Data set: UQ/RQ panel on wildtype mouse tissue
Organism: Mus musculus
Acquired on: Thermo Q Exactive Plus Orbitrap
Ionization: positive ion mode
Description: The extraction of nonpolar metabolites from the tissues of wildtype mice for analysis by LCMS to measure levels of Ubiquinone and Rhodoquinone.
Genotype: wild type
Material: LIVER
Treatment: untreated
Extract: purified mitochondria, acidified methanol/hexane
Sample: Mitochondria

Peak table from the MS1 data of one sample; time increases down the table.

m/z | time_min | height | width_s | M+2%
889.664 | 8.03 | 1.9e4 | 40 | -
886.703 | 8.03 | 2.5e4 | 8 | -
731.484 | 8.03 | 2.4e4 | 30 | -
809.739 | 8.04 | 2.3e4 | 8 | -
909.689 | 8.04 | 6.3e4 | 30 | -
933.688 | 8.04 | 3.9e4 | 26 | -
937.710 | 8.04 | 3.9e4 | 8 | -
913.712 | 8.04 | 3.8e4 | 6 | -
885.694 | 8.04 | 3.7e4 | 42 | -
871.734 | 8.04 | 3.2e4 | 2 | -
925.751 | 8.04 | 3.0e4 | 5 | -
899.738 | 8.04 | 2.1e4 | 3 | -
916.679 | 8.04 | 2.0e4 | 2 | -
751.527 | 8.04 | 2.0e4 | 20 | -
940.719 | 8.04 | 1.9e4 | 1 | -
944.713 | 8.04 | 1.9e4 | 3 | -
907.665 | 8.05 | 4.0e4 | 17 | -
601.477 | 8.06 | 1.8e4 | 8 | -
610.616 | 8.07 | 5.2e4 | 129 | -
686.443 | 8.07 | 2.3e4 | 4 | -
710.513 | 8.07 | 2.2e4 | 3 | -
945.723 | 8.07 | 2.0e4 | 21 | -
935.705 | 8.08 | 2.1e4 | 3 | -
944.713 | 8.08 | 1.9e4 | 3 | -
899.749 | 8.08 | 1.9e4 | 3 | -
731.484 | 8.08 | 2.0e4 | 5 | -
931.864 | 8.09 | 2.1e4 | 3 | -
899.747 | 8.10 | 1.9e4 | 1 | -
730.564 | 8.10 | 1.9e4 | 31 | -
645.507 | 8.11 | 2.0e4 | 9 | -
751.533 | 8.11 | 2.0e4 | 7 | -
906.873 | 8.11 | 2.1e4 | 4 | -
625.400 | 8.12 | 2.6e4 | 41 | -
730.557 | 8.12 | 1.9e4 | 2 | -
793.568 | 8.12 | 1.8e4 | 4 | -
906.846 | 8.12 | 2.1e4 | 2 | -
938.718 | 8.12 | 1.9e4 | 3 | -
753.510 | 8.12 | 1.8e4 | 4 | -
615.587 | 8.13 | 6.2e4 | 1 | -
935.831 | 8.13 | 5.3e4 | 3 | -
910.671 | 8.13 | 3.0e4 | 2 | -
870.714 | 8.13 | 2.9e4 | 3 | -
872.742 | 8.13 | 1.8e4 | 3 | -
894.707 | 8.13 | 6.7e4 | 63 | -
883.671 | 8.13 | 4.3e4 | 36 | -
937.709 | 8.13 | 3.3e4 | 2 | -
631.553 | 8.13 | 3.2e4 | 21 | -
941.703 | 8.13 | 2.9e4 | 28 | -
908.672 | 8.13 | 2.5e4 | 2 | -
658.510 | 8.13 | 2.4e4 | 4 | -
879.608 | 8.13 | 2.2e4 | 5 | -
841.678 | 8.13 | 2.0e4 | 14 | -
945.737 | 8.13 | 2.0e4 | 2 | 54
866.678 | 8.13 | 1.9e4 | 2 | -
931.683 | 8.13 | 1.9e4 | 10 | -
931.856 | 8.14 | 3.5e4 | 9 | -
767.529 | 8.14 | 1.9e4 | 23 | -
899.750 | 8.14 | 2.3e4 | 2 | -
913.706 | 8.15 | 2.4e4 | 1 | -
686.443 | 8.15 | 2.3e4 | 1 | -
649.445 | 8.15 | 1.9e4 | 19 | -
732.558 | 8.15 | 2.1e4 | 9 | -
951.784 | 8.15 | 6.5e4 | 13 | -
910.261 | 8.15 | 4.9e4 | 13 | -
731.491 | 8.16 | 1.9e4 | 1 | -
677.482 | 8.16 | 1.9e4 | 5 | -
784.726 | 8.16 | 5.0e4 | 10 | -
751.524 | 8.16 | 1.9e4 | 1 | -
702.534 | 8.17 | 2.1e4 | 14 | -
738.508 | 8.17 | 3.0e4 | 16 | -
661.503 | 8.17 | 2.3e4 | 33 | -
948.283 | 8.17 | 2.3e4 | 9 | -
882.661 | 8.17 | 2.1e4 | 3 | -
934.696 | 8.17 | 2.0e4 | 1 | -
748.553 | 8.18 | 1.9e4 | 29 | -
952.784 | 8.18 | 4.8e4 | 8 | 22
909.685 | 8.18 | 4.0e4 | 6 | -
621.441 | 8.18 | 3.2e4 | 47 | -
884.678 | 8.18 | 2.7e4 | 11 | -
881.636 | 8.18 | 2.3e4 | 5 | -
778.770 | 8.18 | 1.9e4 | 1 | -
605.528 | 8.18 | 1.9e4 | 2 | -
945.729 | 8.18 | 1.9e4 | 4 | -
835.571 | 8.18 | 1.8e4 | 5 | -
937.702 | 8.18 | 3.2e4 | 8 | -
870.717 | 8.18 | 3.1e4 | 13 | -
932.869 | 8.18 | 2.6e4 | 18 | -
930.857 | 8.19 | 5.5e4 | 12 | -
936.832 | 8.19 | 4.2e4 | 11 | -
918.702 | 8.19 | 3.1e4 | 9 | -
911.261 | 8.19 | 2.4e4 | 12 | -
751.537 | 8.19 | 1.8e4 | 1 | -
615.574 | 8.19 | 6.2e4 | 6 | -
881.651 | 8.19 | 1.9e4 | 4 | -
944.718 | 8.19 | 1.9e4 | 24 | -
710.512 | 8.20 | 2.2e4 | 16 | -
672.529 | 8.20 | 3.4e4 | 108 | -
912.706 | 8.20 | 2.9e4 | 2 | -
908.672 | 8.20 | 2.6e4 | 7 | -
879.615 | 8.20 | 2.5e4 | 1 | -
625.405 | 8.20 | 2.1e4 | 1 | -
935.833 | 8.20 | 5.0e4 | 3 | -
953.778 | 8.20 | 2.4e4 | 5 | -
810.554 | 8.20 | 2.3e4 | 28 | -
907.666 | 8.21 | 4.1e4 | 8 | -
907.665 | 8.23 | 3.7e4 | 3 | -
941.703 | 8.23 | 2.6e4 | 7 | -
879.610 | 8.23 | 2.5e4 | 1 | -
938.716 | 8.23 | 2.2e4 | 3 | -
905.657 | 8.23 | 2.0e4 | 3 | -
793.582 | 8.23 | 1.8e4 | 4 | -
927.776 | 8.23 | 2.4e4 | 2 | -
953.783 | 8.24 | 2.3e4 | 2 | -
605.533 | 8.24 | 1.9e4 | 7 | -
906.868 | 8.24 | 2.8e4 | 6 | -
915.684 | 8.24 | 2.0e4 | 1 | -
910.815 | 8.25 | 5.6e4 | 6 | -
679.483 | 8.25 | 3.7e4 | 175 | -
905.835 | 8.25 | 3.7e4 | 10 | -
906.847 | 8.25 | 3.4e4 | 1 | -
879.611 | 8.25 | 2.5e4 | 7 | -
899.758 | 8.25 | 2.0e4 | 3 | -
968.743 | 8.25 | 1.8e4 | 10 | -
935.845 | 8.26 | 2.6e4 | 3 | -
677.475 | 8.26 | 1.9e4 | 3 | -
904.842 | 8.26 | 6.2e4 | 11 | -
638.616 | 8.27 | 3.2e4 | 18 | -
936.843 | 8.27 | 1.9e4 | 4 | -
731.483 | 8.27 | 1.9e4 | 4 | -
969.735 | 8.28 | 2.1e4 | 7 | -
819.600 | 8.28 | 1.9e4 | 4 | -
906.843 | 8.28 | 3.1e4 | 3 | -
918.702 | 8.28 | 3.0e4 | 5 | -
915.693 | 8.28 | 2.7e4 | 7 | -
939.722 | 8.28 | 2.5e4 | 3 | -
938.720 | 8.28 | 2.3e4 | 5 | -
841.674 | 8.28 | 2.2e4 | 2 | -
889.663 | 8.28 | 2.1e4 | 10 | -
881.649 | 8.28 | 2.1e4 | 1 | -
931.679 | 8.28 | 2.1e4 | 2 | -
835.571 | 8.28 | 1.9e4 | 3 | -
866.679 | 8.28 | 1.9e4 | 3 | -
727.460 | 8.29 | 1.9e4 | 13 | -
744.574 | 8.29 | 1.9e4 | 14 | -
682.486 | 8.29 | 1.9e4 | 15 | -
909.788 | 8.30 | 6.4e4 | 1 | -
879.623 | 8.30 | 2.6e4 | 2 | -
967.738 | 8.30 | 2.4e4 | 11 | -
881.635 | 8.30 | 2.0e4 | 2 | -
935.706 | 8.31 | 2.3e4 | 3 | -
732.557 | 8.31 | 2.2e4 | 23 | -
689.530 | 8.31 | 1.9e4 | 1 | -
729.414 | 8.32 | 2.3e4 | 2 | -
910.790 | 8.32 | 3.6e4 | 4 | -
881.633 | 8.32 | 2.0e4 | 2 | -
909.794 | 8.33 | 4.8e4 | 4 | -
883.671 | 8.33 | 2.4e4 | 3 | -
727.461 | 8.33 | 2.2e4 | 11 | -
906.864 | 8.34 | 2.9e4 | 18 | -
726.455 | 8.34 | 2.0e4 | 17 | -
783.734 | 8.34 | 1.9e4 | 3 | -
682.479 | 8.34 | 1.9e4 | 1 | -
969.729 | 8.35 | 2.5e4 | 2 | -
689.531 | 8.35 | 2.0e4 | 1 | -
645.508 | 8.35 | 2.0e4 | 16 | -
638.615 | 8.36 | 3.1e4 | 13 | -
807.567 | 8.36 | 2.1e4 | 18 | -
951.782 | 8.36 | 2.0e4 | 3 | -
753.516 | 8.36 | 1.9e4 | 9 | -
909.681 | 8.36 | 3.2e4 | 4 | -
605.530 | 8.36 | 2.4e4 | 34 | -
729.418 | 8.36 | 2.4e4 | 1 | -
906.843 | 8.36 | 2.3e4 | 1 | -
605.419 | 8.36 | 2.1e4 | 12 | -
730.565 | 8.36 | 2.1e4 | 15 | -
908.670 | 8.36 | 1.9e4 | 1 | -
915.686 | 8.38 | 2.3e4 | 2 | -
730.565 | 8.38 | 2.3e4 | 46 | -
792.566 | 8.38 | 2.1e4 | 7 | -
649.444 | 8.38 | 1.8e4 | 6 | -
942.720 | 8.39 | 1.9e4 | 4 | -
702.534 | 8.39 | 1.9e4 | 6 | -
621.441 | 8.39 | 3.1e4 | 6 | -
900.761 | 8.39 | 2.7e4 | 7 | -
883.672 | 8.39 | 2.5e4 | 6 | -
677.488 | 8.39 | 1.8e4 | 2 | -
878.834 | 8.40 | 2.7e4 | 13 | -
744.575 | 8.40 | 1.9e4 | 9 | -
915.698 | 8.40 | 2.6e4 | 1 | -
941.710 | 8.41 | 3.1e4 | 9 | -
910.698 | 8.41 | 2.0e4 | 1 | -
883.774 | 8.41 | 2.6e4 | 9 | -
760.590 | 8.42 | 1.8e4 | 12 | -
931.681 | 8.42 | 1.8e4 | 11 | -
635.462 | 8.42 | 3.1e4 | 187 | -
901.752 | 8.42 | 1.8e4 | 4 | -
934.880 | 8.43 | 2.5e4 | 33 | -
908.680 | 8.43 | 2.4e4 | 17 | -
939.721 | 8.43 | 2.3e4 | 11 | -
936.709 | 8.43 | 2.0e4 | 2 | -
732.549 | 8.43 | 2.0e4 | 2 | -
927.757 | 8.43 | 1.8e4 | 1 | -
899.754 | 8.43 | 4.9e4 | 11 | -
938.722 | 8.43 | 2.0e4 | 15 | -
753.519 | 8.43 | 1.9e4 | 3 | -
879.614 | 8.44 | 2.2e4 | 5 | -
886.705 | 8.44 | 1.8e4 | 3 | -
945.730 | 8.44 | 1.8e4 | 10 | -
909.670 | 8.44 | 4.6e4 | 4 | -
661.502 | 8.45 | 2.1e4 | 5 | -
716.547 | 8.46 | 2.2e4 | 2 | -
686.434 | 8.46 | 3.3e4 | 28 | -
900.758 | 8.46 | 2.5e4 | 4 | -
934.693 | 8.46 | 2.0e4 | 3 | -
751.527 | 8.47 | 1.9e4 | 6 | -
841.674 | 8.47 | 1.9e4 | 5 | -
780.547 | 8.47 | 2.1e4 | 3 | -
883.651 | 8.48 | 2.8e4 | 2 | -
704.518 | 8.48 | 1.9e4 | 21 | -
617.471 | 8.48 | 1.9e4 | 22 | -
926.759 | 8.50 | 2.1e4 | 2 | -
727.453 | 8.51 | 1.8e4 | 3 | -
871.725 | 8.51 | 1.8e4 | 1 | -
879.617 | 8.52 | 2.2e4 | 2 | -
768.546 | 8.52 | 2.0e4 | 11 | -
751.522 | 8.52 | 1.9e4 | 3 | -
727.458 | 8.53 | 1.8e4 | 5 | -
935.709 | 8.53 | 5.4e4 | 14 | -
868.697 | 8.53 | 3.7e4 | 6 | -
924.759 | 8.53 | 3.6e4 | 14 | -
913.715 | 8.53 | 3.6e4 | 48 | -
941.709 | 8.53 | 3.5e4 | 12 | 108
870.718 | 8.53 | 3.5e4 | 24 | -
865.673 | 8.53 | 3.3e4 | 21 | -
939.724 | 8.53 | 3.3e4 | 4 | -
933.697 | 8.53 | 3.1e4 | 8 | -
931.683 | 8.53 | 2.5e4 | 2 | -
839.633 | 8.53 | 2.3e4 | 2 | -
863.621 | 8.53 | 2.2e4 | 4 | -
669.423 | 8.53 | 2.2e4 | 14 | -
926.748 | 8.53 | 2.1e4 | 3 | -
914.742 | 8.53 | 2.0e4 | 1 | -
773.448 | 8.53 | 1.9e4 | 4 | -
872.745 | 8.53 | 1.9e4 | 1 | -
916.693 | 8.53 | 1.9e4 | 11 | -
905.636 | 8.53 | 1.8e4 | 1 | -
697.656 | 8.54 | 2.3e4 | 59 | -
884.669 | 8.54 | 2.1e4 | 2 | -
889.659 | 8.55 | 1.9e4 | 1 | -
744.575 | 8.55 | 1.9e4 | 18 | -
780.551 | 8.55 | 1.9e4 | 11 | -
810.556 | 8.56 | 2.2e4 | 10 | -
807.569 | 8.56 | 2.1e4 | 8 | -
768.549 | 8.57 | 1.9e4 | 4 | -
767.530 | 8.57 | 2.1e4 | 26 | -
886.705 | 8.57 | 1.9e4 | 11 | -
945.729 | 8.57 | 1.8e4 | 3 | -
907.675 | 8.58 | 4.9e4 | 26 | -
937.717 | 8.58 | 4.0e4 | 10 | -
912.712 | 8.58 | 3.6e4 | 22 | -
915.689 | 8.58 | 3.5e4 | 15 | -
885.694 | 8.58 | 3.4e4 | 22 | -
933.697 | 8.58 | 3.4e4 | 10 | -
939.732 | 8.58 | 2.6e4 | 2 | -
751.520 | 8.58 | 2.0e4 | 3 | -
880.618 | 8.58 | 1.9e4 | 3 | -
605.420 | 8.58 | 1.9e4 | 4 | -
925.760 | 8.58 | 2.3e4 | 1 | -
669.423 | 8.58 | 2.0e4 | 26 | -
841.682 | 8.58 | 1.9e4 | 3 | -
649.447 | 8.58 | 1.8e4 | 10 | -
748.549 | 8.58 | 1.8e4 | 3 | -
702.533 | 8.58 | 1.8e4 | 3 | -
751.529 | 8.59 | 2.1e4 | 9 | -
686.435 | 8.60 | 3.2e4 | 26 | -
753.519 | 8.61 | 2.0e4 | 3 | -
645.507 | 8.61 | 1.9e4 | 14 | -
677.485 | 8.61 | 1.8e4 | 12 | -
881.639 | 8.63 | 2.5e4 | 10 | -
726.455 | 8.63 | 2.0e4 | 18 | -
748.557 | 8.63 | 1.9e4 | 10 | -
871.732 | 8.65 | 2.1e4 | 7 | -
732.549 | 8.65 | 1.9e4 | 2 | -
682.485 | 8.65 | 2.1e4 | 11 | -
661.504 | 8.65 | 1.9e4 | 12 | -
912.723 | 8.66 | 2.4e4 | 2 | -
729.411 | 8.66 | 3.4e4 | 12 | -
915.692 | 8.66 | 2.8e4 | 7 | -
625.399 | 8.66 | 2.5e4 | 9 | -
879.609 | 8.66 | 2.0e4 | 6 | -
835.577 | 8.66 | 2.0e4 | 6 | -
889.665 | 8.66 | 1.9e4 | 5 | -
945.720 | 8.66 | 1.9e4 | 3 | -
638.616 | 8.66 | 3.2e4 | 28 | -
938.725 | 8.67 | 2.0e4 | 5 | -
925.751 | 8.67 | 2.0e4 | 3 | -
906.846 | 8.67 | 2.1e4 | 1 | -
941.711 | 8.68 | 2.2e4 | 2 | -
726.460 | 8.68 | 2.1e4 | 2 | -
605.420 | 8.68 | 1.8e4 | 9 | -
702.536 | 8.69 | 1.9e4 | 4 | -
871.724 | 8.69 | 2.9e4 | 7 | -
868.691 | 8.69 | 2.6e4 | 8 | -
881.636 | 8.69 | 2.4e4 | 5 | -
925.722 | 8.69 | 2.2e4 | 2 | -
906.867 | 8.70 | 2.4e4 | 8 | -
925.749 | 8.70 | 2.2e4 | 3 | -
731.485 | 8.71 | 2.1e4 | 13 | -
898.759 | 8.71 | 2.0e4 | 1 | -
945.725 | 8.71 | 2.0e4 | 7 | -
786.488 | 8.71 | 1.8e4 | 6 | -
899.742 | 8.72 | 2.5e4 | 1 | -
938.726 | 8.72 | 2.2e4 | 8 | -
841.673 | 8.72 | 1.8e4 | 1 | -
661.505 | 8.73 | 2.2e4 | 9 | -
908.687 | 8.74 | 2.5e4 | 12 | -
924.760 | 8.74 | 2.5e4 | 14 | -
788.895 | 8.74 | 2.2e4 | 46 | -
931.681 | 8.74 | 2.0e4 | 17 | -
732.557 | 8.75 | 2.0e4 | 8 | -
879.612 | 8.76 | 2.3e4 | 4 | -
751.530 | 8.76 | 1.9e4 | 3 | -
881.641 | 8.76 | 2.1e4 | 1 | -
925.751 | 8.76 | 2.1e4 | 3 | -
642.372 | 8.76 | 2.1e4 | 11 | -
726.455 | 8.77 | 2.0e4 | 22 | -
635.463 | 8.78 | 3.2e4 | 38 | -
868.696 | 8.79 | 2.8e4 | 7 | -
939.726 | 8.79 | 2.4e4 | 5 | -
889.667 | 8.79 | 2.1e4 | 5 | -
934.693 | 8.79 | 1.9e4 | 2 | -
916.691 | 8.79 | 1.8e4 | 8 | -
701.408 | 8.79 | 4.2e4 | 16 | -
621.442 | 8.80 | 3.2e4 | 34 | -
915.691 | 8.80 | 2.9e4 | 14 | -
870.717 | 8.80 | 2.9e4 | 17 | -
881.645 | 8.80 | 2.0e4 | 3 | -
744.573 | 8.80 | 1.9e4 | 4 | -
686.545 | 8.80 | 2.3e4 | 50 | -
937.717 | 8.82 | 3.2e4 | 26 | -
751.526 | 8.82 | 2.0e4 | 7 | -
685.436 | 8.82 | 7.6e4 | 51 | -
758.573 | 8.82 | 2.2e4 | 46 | -
879.609 | 8.82 | 2.0e4 | 3 | -
727.459 | 8.83 | 1.9e4 | 15 | -
881.634 | 8.83 | 1.8e4 | 2 | -
738.508 | 8.83 | 2.6e4 | 49 | -
732.559 | 8.83 | 2.0e4 | 7 | -
750.523 | 8.83 | 2.5e4 | 19 | -
934.711 | 8.84 | 1.9e4 | 2 | -
744.581 | 8.85 | 1.8e4 | 2 | -
631.555 | 8.85 | 2.6e4 | 1 | -
941.703 | 8.85 | 2.6e4 | 22 | -
881.640 | 8.85 | 2.3e4 | 10 | -
786.489 | 8.85 | 2.0e4 | 14 | -
879.603 | 8.86 | 2.0e4 | 5 | -
905.647 | 8.86 | 1.9e4 | 3 | -
702.524 | 8.86 | 1.8e4 | 1 | -
645.508 | 8.86 | 1.8e4 | 14 | -
748.556 | 8.87 | 1.9e4 | 3 | -
924.750 | 8.88 | 2.2e4 | 1 | -
924.764 | 8.89 | 2.1e4 | 2 | -
899.749 | 8.89 | 2.0e4 | 4 | -
969.725 | 8.89 | 1.8e4 | 2 | -
931.674 | 8.89 | 1.8e4 | 2 | -
727.461 | 8.90 | 2.0e4 | 3 | -
702.535 | 8.91 | 1.9e4 | 4 | -
732.548 | 8.91 | 1.9e4 | 2 | -
768.546 | 8.92 | 1.8e4 | 12 | -
689.534 | 8.93 | 1.8e4 | 2 | -
732.556 | 8.93 | 2.0e4 | 13 | -
925.736 | 8.93 | 1.9e4 | 3 | -
704.518 | 8.93 | 2.0e4 | 24 | -
796.531 | 8.94 | 1.9e4 | 3 | -
945.729 | 8.94 | 1.8e4 | 2 | -
941.697 | 8.94 | 2.3e4 | 3 | -
744.577 | 8.94 | 1.8e4 | 3 | -
792.561 | 8.94 | 1.8e4 | 5 | -
661.504 | 8.96 | 2.2e4 | 11 | -
793.570 | 8.96 | 1.9e4 | 3 | -
879.622 | 8.96 | 1.9e4 | 1 | -
907.675 | 8.97 | 4.4e4 | 27 | -
913.708 | 8.97 | 3.2e4 | 7 | -
885.695 | 8.97 | 3.1e4 | 9 | -
939.728 | 8.97 | 2.3e4 | 12 | -
934.703 | 8.97 | 2.0e4 | 3 | -
817.469 | 8.97 | 1.9e4 | 2 | -
731.485 | 8.97 | 2.0e4 | 10 | -
871.724 | 8.97 | 2.2e4 | 14 | -
889.670 | 8.97 | 1.9e4 | 5 | -
925.732 | 8.97 | 1.9e4 | 1 | -
924.763 | 8.98 | 2.2e4 | 2 | -
710.512 | 8.98 | 2.2e4 | 73 | -
758.570 | 8.98 | 1.9e4 | 1 | -
835.571 | 8.99 | 1.9e4 | 2 | -
899.744 | 9.00 | 2.7e4 | 2 | -
916.677 | 9.00 | 1.9e4 | 2 | -
924.753 | 9.00 | 2.2e4 | 5 | -
898.747 | 9.01 | 3.8e4 | 27 | -
908.681 | 9.01 | 2.3e4 | 20 | -
